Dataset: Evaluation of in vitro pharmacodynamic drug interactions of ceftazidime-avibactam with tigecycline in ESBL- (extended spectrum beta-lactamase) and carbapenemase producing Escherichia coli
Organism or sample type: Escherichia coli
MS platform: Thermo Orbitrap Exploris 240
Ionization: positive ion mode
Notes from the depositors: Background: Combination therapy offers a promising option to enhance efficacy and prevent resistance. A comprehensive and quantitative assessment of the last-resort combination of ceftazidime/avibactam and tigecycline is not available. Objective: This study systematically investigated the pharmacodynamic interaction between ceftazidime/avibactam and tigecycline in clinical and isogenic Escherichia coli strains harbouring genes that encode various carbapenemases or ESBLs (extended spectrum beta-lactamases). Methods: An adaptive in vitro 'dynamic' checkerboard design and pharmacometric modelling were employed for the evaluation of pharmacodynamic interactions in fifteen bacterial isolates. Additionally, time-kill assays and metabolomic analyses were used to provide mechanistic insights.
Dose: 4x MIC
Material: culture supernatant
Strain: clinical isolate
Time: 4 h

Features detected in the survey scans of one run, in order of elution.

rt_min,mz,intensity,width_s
5.71,74.0599,9.1e5,6
5.71,147.1127,5.8e5,28
5.73,227.1025,4.5e6,12
5.73,452.2500,3.6e6,7
5.73,358.1608,1.0e6,13
5.75,488.3186,1.7e6,8
5.75,255.1584,9.3e5,8
5.76,72.0806,2.0e6,7
5.76,454.2658,9.1e5,10
5.78,378.2021,3.2e6,31
5.78,236.1684,1.7e6,16
5.78,377.1851,1.1e6,7
5.78,118.1035,6.3e5,9
5.79,118.0834,1.7e6,12
5.79,329.1493,1.5e6,11
5.79,215.0942,7.3e5,8
5.81,70.0649,6.8e6,15
5.81,546.3492,3.3e6,17
5.82,215.1468,5.5e6,8
5.82,215.1332,5.1e6,8
5.82,314.2185,3.5e6,9
5.82,118.0890,1.2e6,7
5.84,237.1234,4.6e6,9
5.84,431.2974,2.4e6,9
5.84,441.2341,2.1e6,13
5.84,340.1839,9.3e5,8
5.84,592.3332,9.2e5,8
5.85,70.0637,4.3e6,4
5.85,329.1341,1.4e6,15
5.85,577.2976,1.3e6,10
5.85,228.4173,7.9e5,22
5.87,216.1359,6.4e6,8
5.87,72.0806,2.1e6,5
5.87,356.1580,1.5e6,7
5.87,169.1334,1.4e6,10
5.87,447.2233,1.2e6,8
5.87,543.2653,6.5e5,6
5.87,412.1841,5.6e5,7
5.87,253.0945,5.5e5,6
5.88,141.0657,2.3e6,7
5.88,215.0962,2.0e6,9
5.88,588.3595,1.8e6,7
5.88,603.3704,7.8e5,6
5.88,273.1555,7.6e5,18
5.88,215.1590,7.1e5,6
5.88,215.1151,6.5e5,7
5.90,374.2283,4.5e6,8
5.90,215.1834,1.1e6,6
5.90,611.3752,1.0e6,10
5.92,288.1915,1.3e6,7
5.92,500.2233,1.3e6,6
5.92,502.3231,1.2e6,7
5.92,352.1864,7.3e5,8
5.92,435.2000,6.5e5,9
5.93,215.1334,3.8e6,4
5.93,500.3073,1.9e6,7
5.93,574.3438,1.6e6,10
5.93,512.2710,6.1e5,6
5.95,495.2809,2.5e6,5
5.95,302.1497,1.7e6,6
5.95,182.0810,1.4e6,11
5.95,136.0755,1.3e6,6
5.95,617.3857,8.9e5,8
5.95,144.1018,8.4e5,10
5.95,370.1736,5.7e5,19
5.95,554.3177,5.7e5,5
5.96,488.3074,3.2e6,6
5.96,274.1759,2.3e6,7
5.96,76.0756,1.4e6,9
5.96,497.2600,8.5e5,7
5.96,630.3158,8.4e5,7
5.96,427.2547,6.1e5,8
5.96,383.1922,5.3e5,12
5.98,131.1178,6.8e6,7
5.98,114.0912,1.3e6,9
5.98,129.1020,1.0e6,10
5.98,157.0969,9.5e5,17
5.98,559.3441,7.4e5,6
5.98,623.3421,5.4e5,8
5.99,131.1177,6.1e6,8
5.99,471.2809,5.3e6,21
5.99,357.2129,4.7e6,7
5.99,397.2443,2.4e6,14
5.99,102.0548,1.9e6,5
5.99,61.0105,1.3e6,3
5.99,344.1450,8.1e5,9
5.99,213.1598,6.2e5,9
5.99,379.1948,5.7e5,6
6.01,156.0720,3.6e6,5
6.01,578.3211,2.6e6,7
6.01,681.3843,9.8e5,6
6.01,603.3162,9.8e5,6
6.01,643.3473,9.7e5,7
6.01,706.3791,6.5e5,6
6.02,248.1076,1.5e6,6
6.02,543.3131,1.4e6,10
6.02,150.0536,1.2e6,13
6.02,355.1609,1.0e6,7
6.02,61.7781,6.2e5,6
6.04,173.1283,5.9e6,8
6.04,699.3404,4.8e6,6
6.04,471.2922,2.3e6,6
6.04,721.3224,2.1e6,7
6.04,358.1606,1.8e6,8
6.04,248.1105,1.6e6,6
6.04,737.2961,7.5e5,6
6.04,150.0523,6.2e5,11
6.05,376.1537,9.5e5,7
6.07,552.2514,5.9e6,5
6.07,372.1560,4.7e6,10
6.07,511.2869,2.9e6,11
6.07,655.3145,2.7e6,5
6.07,532.2795,2.0e6,6
6.07,606.3160,6.4e5,8
6.07,150.0327,6.0e5,5
6.07,624.3051,5.3e5,5
6.09,520.2794,4.7e6,6
6.09,575.3213,1.8e6,6
6.09,328.1299,1.7e6,6
6.09,150.0546,1.5e6,9
6.09,677.2962,1.5e6,5
6.09,611.2882,9.5e5,4
6.09,628.3000,7.8e5,7
6.09,109.0631,7.1e5,8
6.09,445.2654,5.9e5,6
6.10,102.0548,4.0e6,6
6.10,378.2021,3.8e6,9
6.10,344.1038,3.7e6,5
6.10,61.0105,3.2e6,10
6.10,87.0262,1.1e6,12
6.10,657.3249,1.1e6,7
6.10,129.1021,1.0e6,4
6.10,531.2952,9.2e5,5
6.10,613.2983,8.6e5,6
6.10,134.0310,6.6e5,12
6.10,508.2792,5.3e5,6
6.12,156.0720,7.0e6,10
6.12,591.3163,5.7e6,5
6.12,330.2021,4.0e6,7
6.12,151.0575,2.1e6,13
6.12,138.0548,1.9e6,10
6.12,138.0484,1.5e6,10
6.12,400.1864,1.2e6,6
6.12,320.1966,9.3e5,7
6.12,286.1623,9.1e5,7
6.12,151.0552,8.9e5,13
6.12,228.4182,7.0e5,11
6.12,133.0347,6.2e5,9
6.13,211.1440,3.4e6,7
6.13,251.1137,1.5e6,8
6.13,667.3768,1.3e6,9
6.13,505.2763,1.2e6,6
6.13,316.1976,1.2e6,9
6.13,245.1495,1.1e6,7
6.13,519.2555,9.4e5,10
6.13,663.3707,8.2e5,7
6.13,71.5445,6.7e5,5
6.13,218.1207,5.6e5,18
6.15,308.1578,4.5e6,7
6.15,102.0548,4.3e6,4
6.15,491.2501,2.8e6,7
6.15,470.2969,2.7e6,8
6.15,287.1732,2.4e6,7
6.15,645.3809,2.2e6,7
6.15,183.1491,2.1e6,7
6.15,150.0550,2.1e6,4
6.15,593.3260,2.0e6,5
6.15,197.1283,1.0e6,9
6.15,150.0836,6.9e5,11
6.16,348.2028,5.7e6,14
6.16,352.1865,1.3e6,7
6.16,150.0629,1.0e6,16
6.16,511.3234,8.4e5,6
6.16,728.4185,6.0e5,6
6.16,511.2189,6.0e5,15
6.18,150.0604,3.6e6,4
6.18,157.1334,2.6e6,7
6.18,527.2819,1.5e6,8
6.18,313.1215,1.1e6,7
6.18,185.1283,9.2e5,11
6.18,204.1363,5.9e5,11
6.18,481.2055,5.5e5,11
6.19,443.2498,4.8e6,14
6.19,400.2188,2.7e6,14
6.19,556.3335,1.4e6,9
6.19,465.2317,7.7e5,13
6.19,302.2072,7.2e5,14
6.19,483.2920,6.2e5,16
6.19,308.1239,6.0e5,6
6.19,659.3967,6.0e5,6
6.19,646.3842,5.9e5,8
6.19,320.1601,5.9e5,12
6.21,419.1446,2.9e6,6
6.21,457.2655,2.1e6,19
6.21,60.0554,7.6e5,4
6.23,90.0548,1.9e6,12
6.23,74.0599,9.6e5,19
6.23,369.2494,9.6e5,8
6.24,733.4332,1.1e6,6
6.24,588.3596,1.1e6,7
6.24,396.2105,7.3e5,7
6.24,457.2765,6.5e5,6
6.26,60.0555,2.0e6,3
6.26,555.2443,1.2e6,17
6.26,349.2061,1.0e6,14
6.26,599.3756,8.1e5,7
6.26,412.1839,7.3e5,9
6.26,433.2766,6.1e5,6
6.26,747.4487,5.4e5,5
6.27,209.1284,2.0e6,12
6.27,74.0599,1.0e6,3
6.27,508.2874,7.8e5,7
6.27,473.2825,7.5e5,7
6.27,586.3635,7.0e5,10
6.27,227.1519,6.1e5,11
6.29,450.2429,1.3e6,12
6.30,60.0555,2.2e6,7
6.30,452.1904,6.3e5,7
6.32,414.2346,4.6e6,9
6.32,585.3600,2.6e6,11
6.32,200.1029,1.9e6,17
6.32,419.2610,1.6e6,8
6.32,456.2085,1.0e6,6
6.32,683.3712,1.0e6,14
6.32,487.1949,9.1e5,11
6.32,436.2164,7.5e5,10
6.32,399.2237,6.8e5,11
6.33,449.2393,5.9e6,11
6.33,441.2341,2.6e6,19
6.33,359.1448,2.4e6,7
6.33,429.2705,1.3e6,7
6.33,462.2345,1.0e6,9
6.33,471.2210,9.8e5,12
6.33,431.2498,8.7e5,7
6.33,215.1459,8.0e5,10
6.33,229.1182,6.0e5,17
6.35,120.0806,5.0e6,41
6.35,582.3242,3.1e6,9
6.35,226.1298,3.0e6,7
6.35,172.0968,2.4e6,7
6.35,215.1321,1.1e6,12
6.35,215.1335,8.5e5,12
6.36,145.1083,4.1e6,7
6.36,320.1715,3.9e6,7
6.36,491.2500,3.7e6,8
6.36,472.2762,1.1e6,8
6.36,191.1178,9.3e5,7
6.36,361.2099,8.8e5,8
6.36,157.0971,8.3e5,9
6.36,102.0548,8.0e5,19
6.36,225.1234,7.3e5,11
6.38,398.1686,5.9e6,8
6.38,382.1947,5.7e6,9
6.38,719.4176,5.5e6,6
6.38,187.1440,4.8e6,6
6.38,130.0498,2.1e6,9
6.38,741.3997,1.6e6,6
6.38,638.3389,1.3e6,8
6.38,216.1360,1.0e6,10
6.38,757.3734,7.6e5,6
6.40,243.1338,3.3e6,19
6.40,574.3440,3.2e6,17
6.40,257.1495,1.0e6,59
6.40,212.0375,9.6e5,7
6.40,592.3545,7.7e5,7
6.40,675.3913,6.9e5,9
6.41,74.0599,2.8e6,11
6.41,380.1927,2.3e6,8
6.41,444.2449,1.0e6,9
6.43,314.2185,6.0e6,20
6.43,281.1494,3.2e6,7
6.43,234.1466,1.8e6,9
6.43,271.1053,1.1e6,7
6.43,238.1072,9.8e5,7
6.43,74.0586,7.0e5,10
6.43,397.2556,6.1e5,11
6.43,169.1334,5.8e5,12
6.43,541.2975,5.3e5,9
6.44,255.1313,3.5e6,8
6.44,499.2759,1.9e6,7
6.44,233.1434,1.6e6,4
6.44,126.0773,1.5e6,7
6.44,366.2023,1.4e6,7
6.44,288.1916,1.0e6,31
6.44,327.1184,7.1e5,6
6.44,233.1974,5.6e5,12
6.46,90.0548,1.7e6,19
6.46,374.1743,6.7e5,5
6.46,414.1669,6.3e5,6
6.47,430.1408,6.5e5,6
6.50,320.1966,6.0e6,15
6.50,195.0875,1.4e6,21
6.52,456.2449,1.6e6,8
6.52,488.2533,7.9e5,24
6.52,415.2550,7.8e5,10
6.52,387.2599,7.7e5,5
6.52,419.2499,7.7e5,6
6.52,97.0759,6.7e5,13
6.52,214.1549,6.4e5,13
6.52,478.2059,5.4e5,7
6.54,376.1863,2.7e6,7
6.54,521.2713,2.1e6,5
6.54,346.1971,1.5e6,10
6.54,313.1215,1.1e6,6
6.55,148.0967,1.1e6,18
6.55,416.1788,1.1e6,6
6.55,241.1546,8.4e5,37
6.55,432.1530,7.9e5,6
6.55,199.1076,7.3e5,15
6.55,301.1756,5.6e5,9
6.57,331.1973,3.5e6,6
6.57,412.1825,1.9e6,6
6.57,455.2497,1.3e6,9
6.57,315.2217,1.1e6,6
6.57,353.1792,8.2e5,6
6.57,598.3187,8.0e5,10
6.57,369.1532,6.5e5,8
6.57,175.1076,6.4e5,9
6.57,545.3289,6.3e5,6
6.58,118.0831,1.7e6,3
6.58,434.1643,5.3e5,7
6.60,76.0941,1.8e6,8
6.60,448.2763,1.4e6,6
6.61,529.2974,3.0e6,8
6.61,245.1606,1.6e6,6
6.61,529.2614,7.9e5,6
6.63,318.2020,4.8e6,12
6.63,83.0490,1.6e6,6
6.63,518.3180,1.4e6,9
6.63,435.2810,9.0e5,4
6.63,403.2548,6.5e5,5
6.63,405.1561,5.5e5,7
6.63,551.2794,5.4e5,6
6.64,130.0861,5.3e6,8
6.64,326.1683,2.6e6,5
6.64,342.1423,1.9e6,5
6.64,421.2655,1.5e6,6
6.64,308.1578,9.5e5,7
6.64,287.1794,8.8e5,8
6.64,354.1423,8.5e5,9
6.64,324.1318,6.5e5,13
6.64,516.3023,6.4e5,13
6.66,275.2075,2.2e6,64
6.66,313.1327,1.0e6,8
6.66,661.3756,9.1e5,5
6.66,518.2340,6.8e5,5
6.66,445.2653,5.6e5,7
6.67,316.1864,6.7e6,28
6.67,300.2028,3.3e6,10
6.67,401.1551,2.5e6,5
6.67,359.1446,2.2e6,6
6.67,346.1970,1.3e6,6
6.67,156.0766,1.3e6,7
6.67,245.1494,1.3e6,6
6.67,380.1791,1.1e6,4
6.67,338.1683,1.0e6,20
6.67,476.2237,1.0e6,6
6.67,319.2054,7.5e5,12
6.67,530.3179,7.1e5,22
6.67,396.1526,6.9e5,4
6.67,456.2812,6.2e5,15
6.67,643.3654,5.9e5,5
6.67,245.1243,5.5e5,17
6.67,521.2600,5.4e5,5
6.69,123.1029,3.8e6,11
6.69,553.3338,2.6e6,17
6.69,429.2704,1.5e6,6
6.69,383.2399,1.3e6,7
6.69,475.2217,1.2e6,6
6.69,401.2869,9.4e5,40
6.69,315.1813,5.7e5,6
6.70,76.0941,2.9e6,7
6.70,118.0900,1.3e6,6
6.70,73.0777,9.2e5,10
6.73,344.1449,4.4e6,6
6.73,305.1129,1.7e6,5
6.73,178.0861,1.0e6,7
6.73,366.1269,9.9e5,6
6.73,600.3343,9.6e5,9
6.73,683.3711,8.0e5,10
6.73,186.1488,5.7e5,28
6.75,198.1236,3.6e6,9
6.75,484.2872,3.1e6,7
6.75,459.2082,2.9e6,5
6.75,181.0970,1.3e6,9
6.75,350.1709,1.1e6,10
6.75,312.1663,9.8e5,8
6.75,483.1693,6.5e5,4
6.77,116.0529,3.0e6,5
6.77,116.0867,2.4e6,6
6.77,513.2661,8.5e5,5
6.78,260.1602,2.8e6,7
6.78,375.2236,7.1e5,8
6.80,292.1653,3.1e6,10
6.80,118.0770,1.5e6,15
6.80,376.1899,1.1e6,9
6.80,282.1422,6.7e5,5
6.80,68.0493,6.1e5,6
6.81,200.1140,1.9e6,7
6.81,519.2532,1.9e6,13
